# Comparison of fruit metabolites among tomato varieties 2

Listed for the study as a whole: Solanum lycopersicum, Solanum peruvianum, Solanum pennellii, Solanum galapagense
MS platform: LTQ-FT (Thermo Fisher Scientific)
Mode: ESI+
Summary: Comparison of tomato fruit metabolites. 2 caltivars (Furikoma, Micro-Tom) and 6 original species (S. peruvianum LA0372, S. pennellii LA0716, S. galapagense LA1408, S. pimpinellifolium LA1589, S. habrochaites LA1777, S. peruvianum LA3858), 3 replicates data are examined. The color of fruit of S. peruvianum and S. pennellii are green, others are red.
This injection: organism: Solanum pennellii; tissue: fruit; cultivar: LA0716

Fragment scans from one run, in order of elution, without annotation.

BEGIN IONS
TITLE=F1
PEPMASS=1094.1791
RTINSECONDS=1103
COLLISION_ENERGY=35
1068.4492 27
1073.3730 26
1074.1426 26
1075.1294 61
1076.4138 69
1078.2283 100
END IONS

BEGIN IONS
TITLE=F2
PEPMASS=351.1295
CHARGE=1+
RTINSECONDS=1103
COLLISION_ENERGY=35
147.1136 6
223.0389 4
277.1695 9
278.6951 4
286.9708 5
289.1254 6
310.1111 5
314.9818 4
322.9254 10
324.4010 4
326.7144 5
333.0701 100
337.2540 6
342.3940 4
END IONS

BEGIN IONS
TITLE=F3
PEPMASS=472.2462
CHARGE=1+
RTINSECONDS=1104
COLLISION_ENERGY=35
236.1814 6
373.2237 5
383.1697 12
384.2816 2
397.2086 10
398.2700 2
401.2829 8
454.2157 42
455.2285 100
456.3201 6
END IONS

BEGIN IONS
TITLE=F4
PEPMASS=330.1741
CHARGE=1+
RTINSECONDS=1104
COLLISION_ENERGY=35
122.0894 22
188.0959 6
191.1535 17
209.1405 100
END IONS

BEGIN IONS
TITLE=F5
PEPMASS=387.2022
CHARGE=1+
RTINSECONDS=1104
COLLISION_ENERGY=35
135.1470 7
137.1630 19
161.1847 7
189.1510 9
203.1767 10
207.0729 50
225.1368 100
253.2852 5
298.0410 13
298.9417 6
343.2264 6
351.1340 6
369.0256 55
370.2284 7
END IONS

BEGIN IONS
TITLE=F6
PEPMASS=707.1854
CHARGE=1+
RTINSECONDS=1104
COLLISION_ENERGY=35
277.0704 2
323.1586 50
478.2963 2
495.3295 3
497.1195 6
513.6018 2
514.9135 20
645.3892 5
663.2817 4
689.3329 100
690.3334 3
END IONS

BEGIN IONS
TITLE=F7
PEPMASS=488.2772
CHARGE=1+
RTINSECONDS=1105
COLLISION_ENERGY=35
165.0940 7
179.1157 6
222.1582 80
236.1726 100
250.2903 7
253.0641 3
293.2365 3
307.2963 3
310.3659 3
324.3908 2
470.2887 16
471.2705 39
END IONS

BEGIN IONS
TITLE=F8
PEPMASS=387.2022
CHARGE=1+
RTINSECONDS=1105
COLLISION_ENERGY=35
135.1237 6
137.1767 20
147.1815 3
149.0945 2
161.1889 5
189.2034 14
207.0151 44
224.9737 100
280.2901 4
297.9169 3
299.0250 2
351.1807 5
369.1393 24
END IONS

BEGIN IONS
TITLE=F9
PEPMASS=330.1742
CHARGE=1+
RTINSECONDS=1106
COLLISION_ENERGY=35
122.0365 21
188.1205 12
191.1818 16
209.1378 100
END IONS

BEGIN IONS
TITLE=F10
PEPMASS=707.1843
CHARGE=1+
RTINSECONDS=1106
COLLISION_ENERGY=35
295.0452 2
323.0992 46
359.0887 4
495.2921 2
497.0969 8
514.7476 20
545.3458 2
558.1155 2
588.5268 3
648.3057 3
663.3641 10
689.2258 100
690.2491 4
END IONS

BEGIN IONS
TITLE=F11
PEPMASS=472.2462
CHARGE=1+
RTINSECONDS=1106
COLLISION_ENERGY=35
236.0748 5
237.0974 2
373.1747 5
383.2112 14
384.2686 3
397.1894 9
401.1544 9
454.2997 44
455.2651 100
456.2688 8
END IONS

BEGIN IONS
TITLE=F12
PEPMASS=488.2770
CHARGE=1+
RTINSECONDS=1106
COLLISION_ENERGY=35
165.1575 8
179.1299 3
222.1119 100
236.1177 46
250.1682 8
293.2567 3
324.2375 3
470.3012 13
471.2750 32
END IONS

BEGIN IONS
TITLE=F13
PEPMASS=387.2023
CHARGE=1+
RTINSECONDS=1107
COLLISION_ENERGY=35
137.1367 15
161.1358 7
185.1959 3
189.2194 11
203.1431 7
207.0194 47
225.0023 100
245.2301 3
253.2575 3
256.2270 5
333.1445 5
341.3352 3
351.1320 18
369.1626 27
END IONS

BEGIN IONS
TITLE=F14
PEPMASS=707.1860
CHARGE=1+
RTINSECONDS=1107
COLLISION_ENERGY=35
323.0994 41
476.2497 3
486.1934 4
494.2858 8
497.1272 4
508.1415 5
514.9019 16
544.9752 5
596.1152 3
645.4298 4
663.4493 7
688.1511 4
689.3064 100
690.4305 4
END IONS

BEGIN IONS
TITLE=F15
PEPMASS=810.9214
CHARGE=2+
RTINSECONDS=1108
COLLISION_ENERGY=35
665.8320 8
666.5422 9
680.0478 57
722.3865 9
723.1365 5
736.5337 100
737.4125 8
788.1214 17
793.3286 9
994.4092 6
1065.3848 8
1164.5232 17
1165.5122 8
1221.4808 9
END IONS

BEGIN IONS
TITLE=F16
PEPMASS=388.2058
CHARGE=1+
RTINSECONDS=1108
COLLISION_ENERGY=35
206.9688 14
208.1673 11
225.0118 15
226.2301 42
267.3139 7
280.7230 8
320.7174 9
334.1384 14
340.1701 9
342.2659 9
352.2350 51
370.0854 100
371.2208 45
379.0270 25
END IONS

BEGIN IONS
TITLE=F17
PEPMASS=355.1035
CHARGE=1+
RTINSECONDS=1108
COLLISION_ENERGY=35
145.1211 3
163.0823 100
193.0279 7
END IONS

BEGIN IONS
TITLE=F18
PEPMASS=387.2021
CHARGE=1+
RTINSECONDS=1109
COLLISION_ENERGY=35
137.1791 6
189.1470 6
203.1494 11
207.0739 30
225.0940 81
245.0859 3
256.0860 4
266.9819 2
333.1837 8
351.2484 58
369.1039 100
369.9168 2
378.4061 3
END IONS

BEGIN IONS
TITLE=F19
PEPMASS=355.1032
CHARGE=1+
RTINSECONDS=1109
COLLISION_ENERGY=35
145.1516 3
163.0624 100
193.0623 7
END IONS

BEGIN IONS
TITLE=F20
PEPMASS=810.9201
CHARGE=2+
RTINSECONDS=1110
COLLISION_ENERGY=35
666.0754 26
679.8142 45
680.5016 41
722.6221 25
727.9700 9
736.2991 100
737.0293 72
788.1661 25
792.7305 7
793.5508 11
1065.4817 13
1164.5768 24
1165.5398 14
1221.4972 13
END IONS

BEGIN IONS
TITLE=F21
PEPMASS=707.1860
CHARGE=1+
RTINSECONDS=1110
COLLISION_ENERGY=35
323.1753 20
469.3030 4
486.1807 5
487.3634 5
497.0155 3
504.3477 5
514.8467 12
526.2670 3
545.1368 3
645.3922 3
663.4380 10
677.4750 6
688.2328 8
689.2845 100
END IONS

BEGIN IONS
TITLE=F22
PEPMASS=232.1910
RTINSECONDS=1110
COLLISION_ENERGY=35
97.1133 3
196.1944 100
214.2171 73
END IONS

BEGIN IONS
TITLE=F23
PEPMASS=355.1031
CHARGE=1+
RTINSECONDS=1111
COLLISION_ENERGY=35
145.1435 2
163.0633 100
193.0605 8
END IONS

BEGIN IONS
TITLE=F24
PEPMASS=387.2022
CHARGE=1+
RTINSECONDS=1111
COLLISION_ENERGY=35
189.2009 3
207.1210 27
225.1403 58
333.0845 13
351.2133 59
369.0989 100
END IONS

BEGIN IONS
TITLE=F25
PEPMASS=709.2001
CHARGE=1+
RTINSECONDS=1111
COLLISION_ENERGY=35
222.1736 14
236.0722 9
293.2256 28
307.1671 18
471.3118 8
517.1310 41
527.5348 8
529.2983 22
531.1984 20
545.2063 8
546.6900 10
547.4545 11
691.1708 100
692.1750 8
END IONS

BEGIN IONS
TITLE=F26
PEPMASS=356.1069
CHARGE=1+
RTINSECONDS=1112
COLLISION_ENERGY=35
129.0752 5
146.1731 4
163.0168 72
164.1284 100
193.1358 4
266.2025 5
267.0185 4
273.9482 6
274.6958 3
281.3238 10
310.3160 4
314.3721 3
338.2939 24
346.4145 4
END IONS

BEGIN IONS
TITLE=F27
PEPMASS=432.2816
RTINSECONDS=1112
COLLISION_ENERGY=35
415.1408 100
END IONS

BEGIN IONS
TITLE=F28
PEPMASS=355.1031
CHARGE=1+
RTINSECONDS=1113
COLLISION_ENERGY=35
163.0800 100
193.1125 8
END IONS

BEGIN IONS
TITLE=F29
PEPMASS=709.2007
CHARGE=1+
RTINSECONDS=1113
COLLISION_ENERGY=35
222.0945 15
236.0605 7
283.1255 8
293.2838 33
307.2827 11
325.1274 9
474.2829 11
517.0651 32
529.3066 21
531.4368 19
547.2715 15
690.4016 10
691.3267 100
692.3734 10
END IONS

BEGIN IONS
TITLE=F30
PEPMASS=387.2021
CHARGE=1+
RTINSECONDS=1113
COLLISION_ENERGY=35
189.2343 3
207.2059 25
225.1532 63
267.1731 3
333.2435 16
351.0873 59
369.0770 100
END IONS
